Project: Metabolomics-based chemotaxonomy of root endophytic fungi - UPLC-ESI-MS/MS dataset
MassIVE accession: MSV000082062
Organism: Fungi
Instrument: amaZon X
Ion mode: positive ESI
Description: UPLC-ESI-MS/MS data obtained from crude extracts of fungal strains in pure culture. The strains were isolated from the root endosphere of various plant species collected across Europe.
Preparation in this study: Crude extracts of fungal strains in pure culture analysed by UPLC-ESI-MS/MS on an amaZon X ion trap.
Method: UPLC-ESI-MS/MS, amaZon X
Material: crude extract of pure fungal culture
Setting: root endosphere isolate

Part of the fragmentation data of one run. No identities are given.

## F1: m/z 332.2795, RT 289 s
{"moz": [148.043, 180.079, 181.064, 196.042, 198.095, 214.087, 296.108, 297.098, 313.275, 314.089, 315.067],
 "abundance": [4, 100, 11, 8, 4, 21, 76, 13, 6, 29, 5]}

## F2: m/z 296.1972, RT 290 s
{"moz": [111.042, 170.027, 177.136, 184.038, 185.058, 196.030, 198.029, 208.086, 212.021, 222.071, 254.093, 265.034, 268.065, 278.078],
 "abundance": [8, 12, 5, 100, 9, 8, 15, 5, 7, 6, 13, 12, 6, 22]}

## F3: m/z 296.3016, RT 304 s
{"moz": [125.095, 138.056, 154.028, 162.099, 184.046, 198.075, 212.064, 218.051, 236.010, 254.141, 265.130, 277.099, 278.091, 279.137],
 "abundance": [11, 8, 66, 7, 100, 16, 9, 8, 10, 11, 8, 10, 36, 8]}

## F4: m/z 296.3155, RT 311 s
{"moz": [117.118, 154.054, 165.970, 184.019, 196.115, 197.874, 222.053, 235.977, 237.010, 247.031, 254.112, 277.104, 278.061, 279.087],
 "abundance": [20, 67, 19, 100, 24, 34, 23, 23, 21, 25, 39, 48, 43, 29]}

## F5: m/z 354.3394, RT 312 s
{"moz": [157.030, 161.012, 225.950, 254.010, 259.053, 290.022, 291.121, 296.053, 302.140, 325.951, 335.018, 336.034, 336.246, 337.070],
 "abundance": [34, 58, 37, 70, 38, 45, 35, 49, 42, 41, 72, 56, 34, 100]}

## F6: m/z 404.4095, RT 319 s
{"moz": [196.024, 252.049, 286.061, 287.013, 296.115, 297.065, 314.097, 357.086, 368.068, 369.105, 385.035, 385.460, 385.829, 386.079],
 "abundance": [28, 10, 100, 11, 65, 14, 26, 24, 26, 12, 15, 12, 25, 28]}

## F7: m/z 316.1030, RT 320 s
{"moz": [151.025, 180.040, 181.134, 198.065, 200.072, 213.959, 258.138, 267.130, 270.155, 280.131, 296.038, 297.088, 298.082, 299.159],
 "abundance": [51, 15, 5, 80, 11, 11, 5, 6, 7, 10, 12, 13, 100, 11]}

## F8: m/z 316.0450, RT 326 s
{"moz": [151.058, 180.064, 198.045, 214.046, 251.126, 269.097, 270.136, 298.095, 299.092],
 "abundance": [6, 15, 34, 4, 5, 73, 9, 100, 10]}

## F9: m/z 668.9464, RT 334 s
{"moz": [338.126, 352.134, 352.951, 353.226, 354.105, 355.183, 541.081, 603.035, 604.043, 605.034, 649.180, 650.163, 651.250, 652.039],
 "abundance": [45, 44, 5, 5, 100, 12, 5, 5, 5, 7, 10, 6, 6, 6]}

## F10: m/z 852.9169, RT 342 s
{"moz": [398.382, 399.358, 561.334, 706.428, 707.420, 708.434, 852.927],
 "abundance": [26, 18, 5, 85, 100, 29, 4]}

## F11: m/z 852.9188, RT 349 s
{"moz": [354.147, 398.314, 399.419, 706.439, 707.399, 708.483, 783.554, 787.275, 790.128, 832.244, 850.540],
 "abundance": [5, 21, 16, 100, 99, 47, 6, 8, 5, 7, 13]}

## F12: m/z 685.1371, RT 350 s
{"moz": [311.941, 338.127, 354.151, 362.991, 368.155, 378.980, 379.979, 410.980, 411.998, 427.970, 428.958, 507.092, 538.960, 555.926],
 "abundance": [14, 16, 89, 12, 16, 15, 18, 100, 23, 73, 21, 12, 19, 16]}

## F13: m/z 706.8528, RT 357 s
{"moz": [355.062, 374.114, 383.180, 399.194, 517.249, 560.308, 561.378, 598.148, 642.155, 643.131, 643.968, 669.163, 688.137, 689.207],
 "abundance": [23, 98, 21, 25, 21, 100, 84, 29, 37, 40, 26, 24, 31, 38]}

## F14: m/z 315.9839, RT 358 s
{"moz": [150.973, 180.080, 182.070, 198.056, 269.063, 270.122, 296.077, 297.054, 298.111, 299.003],
 "abundance": [8, 12, 4, 31, 75, 6, 7, 4, 100, 4]}

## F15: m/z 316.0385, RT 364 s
{"moz": [162.042, 180.104, 184.090, 191.976, 198.089, 269.066, 270.088, 280.110, 282.863, 296.109, 296.948, 297.183, 297.744, 298.109],
 "abundance": [18, 15, 10, 35, 26, 100, 18, 9, 9, 33, 33, 23, 18, 74]}

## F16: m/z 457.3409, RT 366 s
{"moz": [265.162, 267.153, 285.169, 327.105, 369.152, 381.202, 403.247, 419.231, 421.236, 422.228, 437.231, 438.235, 439.234, 440.238],
 "abundance": [15, 26, 17, 19, 34, 31, 17, 18, 100, 26, 50, 16, 92, 27]}

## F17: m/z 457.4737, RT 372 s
{"moz": [243.092, 265.184, 299.100, 353.188, 365.248, 369.160, 371.164, 421.254, 422.205, 423.235, 438.210, 439.220, 440.223, 441.225],
 "abundance": [13, 13, 14, 20, 14, 21, 34, 42, 19, 18, 28, 100, 27, 26]}

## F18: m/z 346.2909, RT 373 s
{"moz": [166.082, 195.982, 228.079, 233.176, 280.080, 296.068, 297.171, 310.091, 314.100, 314.742, 315.063, 327.113, 328.121, 329.133],
 "abundance": [10, 9, 15, 11, 12, 36, 6, 6, 82, 5, 8, 10, 100, 12]}

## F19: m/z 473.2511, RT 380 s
{"moz": [265.101, 291.131, 347.219, 363.178, 419.203, 420.141, 435.249, 437.305, 438.250, 453.225, 454.241, 455.197, 456.127, 457.160],
 "abundance": [12, 14, 15, 12, 22, 13, 15, 56, 22, 35, 30, 100, 27, 14]}

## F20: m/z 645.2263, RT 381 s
{"moz": [527.130, 547.211, 579.262, 581.143, 591.216, 607.153, 609.192, 610.198, 625.175, 626.176, 627.187, 627.787, 628.114, 629.228],
 "abundance": [23, 16, 18, 15, 14, 17, 31, 24, 62, 62, 100, 16, 23, 15]}

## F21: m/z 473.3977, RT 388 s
{"moz": [313.155, 341.190, 367.156, 385.113, 419.155, 421.206, 425.179, 437.252, 438.235, 439.314, 454.188, 455.226, 456.129, 457.269],
 "abundance": [8, 10, 13, 14, 10, 15, 11, 29, 14, 12, 34, 100, 19, 33]}

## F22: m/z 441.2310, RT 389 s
{"moz": [227.118, 265.134, 277.189, 281.169, 283.142, 311.195, 387.278, 403.285, 404.245, 405.247, 421.246, 422.204, 423.267, 424.285],
 "abundance": [7, 10, 7, 11, 15, 9, 9, 30, 10, 24, 100, 32, 90, 23]}

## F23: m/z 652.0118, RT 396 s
{"moz": [322.148, 324.010, 334.949, 352.091, 353.045, 366.977, 367.971, 384.066, 395.978, 396.961, 507.017, 524.047, 524.975, 525.968],
 "abundance": [17, 31, 15, 12, 38, 18, 28, 22, 55, 32, 14, 14, 100, 21]}

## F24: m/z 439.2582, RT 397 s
{"moz": [283.131, 310.987, 350.957, 353.004, 371.003, 380.130, 381.181, 398.996, 407.234, 416.945, 419.188, 420.206, 421.241, 422.251],
 "abundance": [8, 12, 8, 100, 9, 46, 11, 20, 7, 9, 28, 17, 31, 10]}

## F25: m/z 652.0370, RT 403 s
{"moz": [322.154, 350.130, 351.178, 353.253, 366.039, 383.128, 395.923, 396.930, 524.121, 524.949, 589.116, 617.305, 633.120, 634.117],
 "abundance": [33, 50, 52, 48, 33, 36, 100, 48, 38, 45, 26, 37, 37, 29]}

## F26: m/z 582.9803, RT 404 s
{"moz": [249.843, 250.082, 284.129, 296.079, 298.108, 316.146, 447.194, 465.090, 467.102, 547.199, 563.275, 564.211, 565.144, 566.206],
 "abundance": [13, 21, 35, 15, 67, 100, 17, 87, 23, 24, 44, 41, 85, 23]}

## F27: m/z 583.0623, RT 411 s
{"moz": [445.187, 446.138, 447.152, 463.147, 464.199, 502.198, 515.230, 533.198, 545.215, 546.167, 547.237, 563.173, 564.192, 565.183],
 "abundance": [17, 27, 20, 18, 15, 15, 25, 40, 14, 17, 16, 100, 77, 36]}

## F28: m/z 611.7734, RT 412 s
{"moz": [328.182, 437.185, 479.143, 493.105, 494.184, 495.143, 511.147, 512.119, 564.142, 575.193, 592.295, 593.177, 594.187, 595.227],
 "abundance": [24, 25, 20, 96, 33, 27, 71, 21, 26, 28, 26, 100, 32, 26]}

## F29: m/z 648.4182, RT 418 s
{"moz": [310.922, 311.905, 332.974, 333.953, 334.964, 360.924, 361.898, 362.899, 364.969, 391.934, 392.918, 519.970, 520.989],
 "abundance": [5, 8, 4, 7, 24, 5, 9, 7, 13, 100, 35, 6, 4]}

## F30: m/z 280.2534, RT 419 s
{"moz": [153.074, 180.059, 181.071, 182.073],
 "abundance": [12, 100, 11, 11]}

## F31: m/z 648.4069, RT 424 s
{"moz": [310.928, 311.948, 331.960, 334.007, 334.977, 361.968, 362.989, 364.957, 366.017, 391.953, 392.948, 489.045, 520.041, 520.987],
 "abundance": [5, 5, 4, 5, 15, 14, 10, 17, 5, 100, 35, 5, 5, 7]}

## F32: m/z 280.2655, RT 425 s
{"moz": [153.047, 180.062, 181.110, 182.043, 262.114],
 "abundance": [12, 100, 11, 13, 4]}

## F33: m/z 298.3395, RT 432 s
{"moz": [180.066, 181.077, 280.045, 281.101],
 "abundance": [51, 5, 100, 15]}

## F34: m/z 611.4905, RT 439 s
{"moz": [180.067, 236.988, 239.043, 280.088, 305.073, 337.113, 355.115, 475.176, 493.164, 564.239, 592.201, 592.643, 593.131, 594.196],
 "abundance": [63, 36, 27, 66, 33, 27, 45, 38, 34, 33, 27, 50, 100, 27]}

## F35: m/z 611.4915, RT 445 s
{"moz": [280.143, 475.147, 492.180, 493.049, 494.144, 531.227, 532.210, 575.187, 577.150, 579.215, 592.204, 593.168, 594.082, 595.055],
 "abundance": [28, 19, 37, 66, 31, 100, 28, 28, 21, 18, 91, 81, 18, 21]}

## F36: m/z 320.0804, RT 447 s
{"moz": [159.977, 162.033, 190.021, 272.141, 287.070, 288.091, 290.086, 291.061, 300.058],
 "abundance": [15, 24, 10, 10, 27, 19, 100, 7, 6]}

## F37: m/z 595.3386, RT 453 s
{"moz": [274.095, 303.105, 305.063, 310.132, 328.173, 405.200, 459.215, 477.175, 478.168, 559.201, 560.269, 576.238, 577.169, 578.131],
 "abundance": [6, 6, 5, 19, 10, 8, 6, 48, 14, 10, 5, 6, 100, 25]}

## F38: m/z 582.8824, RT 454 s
{"moz": [239.092, 276.147, 277.159, 298.124, 316.150, 391.157, 446.058, 447.176, 466.165, 467.170, 547.219, 563.703, 564.198, 565.184],
 "abundance": [55, 54, 26, 54, 84, 30, 79, 51, 68, 54, 26, 30, 77, 100]}

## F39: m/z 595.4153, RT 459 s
{"moz": [328.139, 429.188, 445.193, 446.181, 459.167, 477.191, 479.176, 495.179, 496.193, 545.171, 546.207, 559.223, 577.175, 578.201],
 "abundance": [9, 7, 12, 11, 13, 21, 27, 37, 14, 17, 11, 12, 100, 28]}

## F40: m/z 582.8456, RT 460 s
{"moz": [280.155, 298.173, 446.180, 447.198, 448.177, 465.220, 466.160, 467.157, 529.249, 547.204, 563.195, 564.145, 565.221, 566.206],
 "abundance": [28, 63, 28, 23, 23, 27, 100, 24, 10, 17, 18, 19, 29, 11]}

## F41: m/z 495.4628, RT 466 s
{"moz": [387.183, 388.177, 420.144, 464.136, 477.186, 479.176],
 "abundance": [100, 24, 4, 5, 6, 10]}

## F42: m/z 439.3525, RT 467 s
{"moz": [255.153, 265.182, 281.143, 283.187, 365.220, 369.197, 393.223, 403.268, 409.154, 419.196, 420.235, 421.229, 422.206, 423.208],
 "abundance": [9, 9, 10, 16, 14, 16, 10, 23, 13, 11, 24, 100, 34, 11]}

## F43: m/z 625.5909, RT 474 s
{"moz": [223.076, 279.098, 280.095, 311.133, 328.098, 338.151, 342.176, 491.159, 507.152, 588.375, 589.139, 590.165, 591.200, 607.086],
 "abundance": [6, 51, 10, 8, 5, 4, 4, 4, 11, 5, 100, 33, 9, 6]}

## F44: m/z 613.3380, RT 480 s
{"moz": [328.151, 329.161, 577.201, 578.186, 594.703, 595.202, 596.181],
 "abundance": [100, 18, 41, 10, 5, 14, 5]}

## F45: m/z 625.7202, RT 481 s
{"moz": [180.148, 279.086, 279.839, 280.102, 328.146, 498.211, 577.142, 589.177, 590.187, 591.318, 606.229, 606.736, 607.074, 609.242],
 "abundance": [18, 23, 32, 100, 25, 14, 22, 69, 38, 21, 22, 15, 22, 39]}

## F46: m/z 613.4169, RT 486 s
{"moz": [328.132, 329.106, 477.070, 495.164, 577.197, 578.194, 594.202, 594.824, 595.192, 596.218, 597.097],
 "abundance": [100, 13, 7, 5, 43, 9, 9, 8, 25, 12, 4]}

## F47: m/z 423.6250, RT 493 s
{"moz": [227.135, 243.209, 263.090, 265.138, 266.164, 271.147, 283.182, 353.158, 377.236, 387.245, 395.243, 405.229, 406.237, 407.226],
 "abundance": [33, 5, 7, 18, 6, 7, 8, 14, 6, 13, 6, 100, 27, 12]}

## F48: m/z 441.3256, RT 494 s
{"moz": [181.189, 225.091, 227.167, 243.092, 259.106, 265.089, 283.126, 284.119, 301.207, 381.267, 405.200, 406.203, 423.245, 424.227],
 "abundance": [14, 9, 39, 21, 9, 15, 72, 13, 9, 44, 68, 18, 100, 33]}

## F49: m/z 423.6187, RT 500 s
{"moz": [225.126, 227.122, 243.151, 265.154, 271.106, 281.165, 283.135, 335.169, 353.138, 387.199, 393.230, 404.202, 405.242, 406.264],
 "abundance": [8, 32, 10, 24, 8, 14, 14, 16, 22, 18, 8, 9, 100, 40]}

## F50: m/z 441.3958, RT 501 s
{"moz": [227.147, 243.086, 281.143, 283.178, 353.140, 381.227, 387.324, 393.246, 405.267, 406.278, 421.264, 422.239, 423.290, 424.267],
 "abundance": [15, 7, 6, 18, 8, 14, 10, 8, 35, 11, 23, 19, 100, 25]}

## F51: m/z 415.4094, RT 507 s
{"moz": [119.129, 120.123, 127.024, 133.104, 151.083, 247.038, 259.060, 277.075, 279.077, 295.066, 397.197, 398.211],
 "abundance": [100, 8, 7, 13, 4, 6, 5, 14, 8, 50, 19, 6]}

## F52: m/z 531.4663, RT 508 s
{"moz": [220.108, 235.154, 236.193, 237.176, 243.082, 261.104, 277.087, 279.120, 307.078, 308.081, 397.124, 398.100, 411.131, 412.118],
 "abundance": [17, 76, 13, 14, 38, 13, 10, 11, 82, 9, 64, 12, 100, 30]}

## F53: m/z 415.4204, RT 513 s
{"moz": [119.111, 120.117, 127.059, 133.094, 246.947, 259.016, 277.041, 279.076, 295.057, 397.150],
 "abundance": [100, 11, 7, 14, 7, 7, 13, 7, 41, 12]}

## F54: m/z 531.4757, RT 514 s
{"moz": [235.111, 236.099, 237.094, 243.048, 261.117, 279.077, 307.094, 397.157, 397.890, 411.165, 412.115, 469.006, 515.011, 518.032],
 "abundance": [68, 17, 14, 35, 15, 13, 79, 58, 14, 100, 17, 26, 23, 70]}

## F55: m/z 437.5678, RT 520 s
{"moz": [250.110, 275.157, 283.029, 303.091, 304.053, 379.289, 391.264, 393.202, 401.176, 403.225, 418.193, 419.218, 420.222, 421.233],
 "abundance": [9, 8, 14, 100, 13, 12, 14, 11, 9, 13, 23, 34, 8, 40]}

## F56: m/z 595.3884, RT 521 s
{"moz": [417.159, 445.190, 459.178, 460.206, 477.215, 486.321, 515.231, 545.239, 546.215, 559.238, 560.223, 563.212, 577.240, 578.193],
 "abundance": [6, 11, 20, 6, 6, 6, 5, 28, 17, 13, 7, 5, 100, 31]}

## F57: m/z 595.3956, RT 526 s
{"moz": [328.157, 329.126, 429.152, 445.234, 459.201, 477.093, 486.320, 515.230, 545.245, 546.228, 559.231, 563.197, 577.212, 578.205],
 "abundance": [65, 8, 8, 8, 20, 12, 7, 7, 31, 22, 20, 10, 100, 35]}

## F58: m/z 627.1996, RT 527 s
{"moz": [328.133, 329.134, 593.836, 594.218, 594.463, 595.044],
 "abundance": [100, 18, 5, 15, 10, 22]}

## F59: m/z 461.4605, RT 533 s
{"moz": [207.108, 285.183, 425.292, 426.316, 443.306, 444.266],
 "abundance": [9, 6, 27, 5, 100, 28]}

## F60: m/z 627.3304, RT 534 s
{"moz": [310.190, 328.145, 329.149, 508.114, 590.210, 591.157, 592.206, 593.223, 594.201, 594.742, 595.071, 608.159, 609.116, 610.137],
 "abundance": [6, 100, 29, 7, 5, 5, 30, 9, 12, 21, 10, 19, 5, 6]}
